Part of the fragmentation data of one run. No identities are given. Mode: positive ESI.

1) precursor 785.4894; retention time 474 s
74.097; 100 | 147.186; 15 | 183.163; 89 | 185.159; 33
292.228; 5 | 294.224; 6 | 403.293; 15

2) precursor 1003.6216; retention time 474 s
74.097; 62 | 147.186; 13 | 183.162; 100 | 185.159; 25
292.228; 8 | 294.224; 4 | 303.332; 4 | 401.294; 28
403.291; 29 | 405.289; 4

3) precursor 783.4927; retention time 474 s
74.097; 93 | 147.186; 14 | 183.162; 100 | 185.160; 16
220.108; 7 | 292.230; 5 | 401.293; 12 | 403.291; 8

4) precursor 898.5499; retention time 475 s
74.097; 100 | 147.186; 20 | 183.162; 81 | 184.165; 8
185.159; 70 | 294.225; 7 | 349.296; 4 | 403.292; 22
405.291; 19

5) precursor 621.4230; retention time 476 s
74.097; 100 | 147.186; 9 | 183.162; 51 | 185.159; 13

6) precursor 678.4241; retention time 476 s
74.097; 100 | 77.089; 5 | 93.907; 5 | 132.055; 22
133.059; 5 | 147.185; 10 | 183.163; 43 | 185.160; 41
200.014; 4 | 434.062; 4 | 442.113; 5 | 486.080; 4

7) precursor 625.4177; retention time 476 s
74.097; 100 | 147.186; 9 | 183.162; 25 | 185.159; 36

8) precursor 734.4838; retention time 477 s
74.097; 100 | 147.186; 13 | 183.162; 46 | 185.159; 44

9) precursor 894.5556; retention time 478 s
74.097; 84 | 147.186; 17 | 183.162; 100 | 185.159; 32
292.228; 7 | 294.226; 5 | 401.294; 16 | 403.291; 25
405.288; 5

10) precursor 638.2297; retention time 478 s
52.885; 5 | 74.097; 100 | 88.139; 6 | 88.806; 5
131.369; 6 | 179.311; 6 | 183.163; 10 | 215.477; 7
217.680; 45 | 229.431; 6 | 303.348; 10

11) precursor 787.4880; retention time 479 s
74.097; 100 | 147.186; 15 | 183.162; 73 | 185.160; 47
198.131; 6 | 403.291; 10 | 412.699; 5 | 465.797; 6
546.821; 5

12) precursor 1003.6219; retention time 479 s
74.097; 61 | 147.186; 15 | 183.162; 100 | 185.159; 27
292.228; 8 | 294.222; 4 | 303.318; 6 | 401.294; 26
403.292; 29 | 405.288; 4

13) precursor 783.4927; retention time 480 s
74.097; 87 | 147.185; 11 | 183.162; 100 | 185.160; 14
292.227; 9 | 401.294; 11 | 403.290; 7

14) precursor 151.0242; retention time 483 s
67.055; 41 | 79.055; 31 | 81.070; 49 | 93.071; 51
95.049; 28 | 95.086; 84 | 105.070; 76 | 107.086; 72
109.065; 98 | 109.101; 43 | 123.080; 92 | 123.117; 44
131.953; 78 | 151.024; 100

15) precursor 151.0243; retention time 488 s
67.055; 56 | 79.054; 26 | 81.070; 87 | 93.054; 29
95.049; 41 | 95.086; 82 | 105.070; 64 | 107.085; 64
109.065; 100 | 109.101; 69 | 123.080; 54 | 123.117; 42
131.953; 82 | 133.065; 36 | 151.024; 80

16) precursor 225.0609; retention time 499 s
52.943; 31 | 91.058; 49 | 111.969; 61 | 129.979; 42
150.129; 38 | 209.010; 57 | 209.030; 58 | 211.009; 100

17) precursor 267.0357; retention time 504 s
73.047; 75 | 91.058; 100 | 167.869; 12 | 221.862; 20
229.002; 30 | 252.982; 25 | 267.033; 23

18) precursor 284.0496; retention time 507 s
73.047; 19 | 74.104; 12 | 91.058; 34 | 93.054; 12
155.900; 11 | 221.117; 39 | 269.978; 100 | 270.001; 51
284.051; 34

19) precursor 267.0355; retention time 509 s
73.048; 55 | 91.058; 100 | 115.914; 13 | 173.864; 13
180.234; 14 | 229.001; 22 | 252.985; 16 | 267.032; 17

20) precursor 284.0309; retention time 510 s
73.047; 12 | 91.058; 33 | 93.055; 11 | 224.899; 10
262.769; 11 | 267.996; 10 | 269.979; 100

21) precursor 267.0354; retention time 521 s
73.048; 81 | 91.058; 100 | 172.927; 16 | 227.022; 29
229.002; 37 | 239.207; 20

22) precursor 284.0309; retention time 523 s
73.047; 16 | 75.044; 10 | 91.058; 16 | 188.865; 9
221.996; 10 | 222.017; 16 | 267.995; 14 | 269.974; 100

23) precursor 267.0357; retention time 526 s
73.047; 68 | 91.058; 100 | 97.108; 12 | 108.885; 12
229.002; 22 | 252.984; 18 | 265.019; 20 | 267.032; 22

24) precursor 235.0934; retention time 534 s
57.071; 94 | 174.996; 9 | 179.107; 100 | 217.195; 11

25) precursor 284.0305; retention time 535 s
73.048; 14 | 91.058; 26 | 93.055; 11 | 222.171; 17
267.997; 15 | 269.979; 100 | 270.002; 29

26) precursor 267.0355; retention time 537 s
73.047; 81 | 91.058; 100 | 227.023; 13 | 229.001; 30
252.983; 23

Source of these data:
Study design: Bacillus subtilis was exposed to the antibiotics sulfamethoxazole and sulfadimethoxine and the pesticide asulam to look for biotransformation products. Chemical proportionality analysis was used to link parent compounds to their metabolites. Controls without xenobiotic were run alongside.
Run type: blank
Data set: ChemProp2-Xenobiotic Metabolism
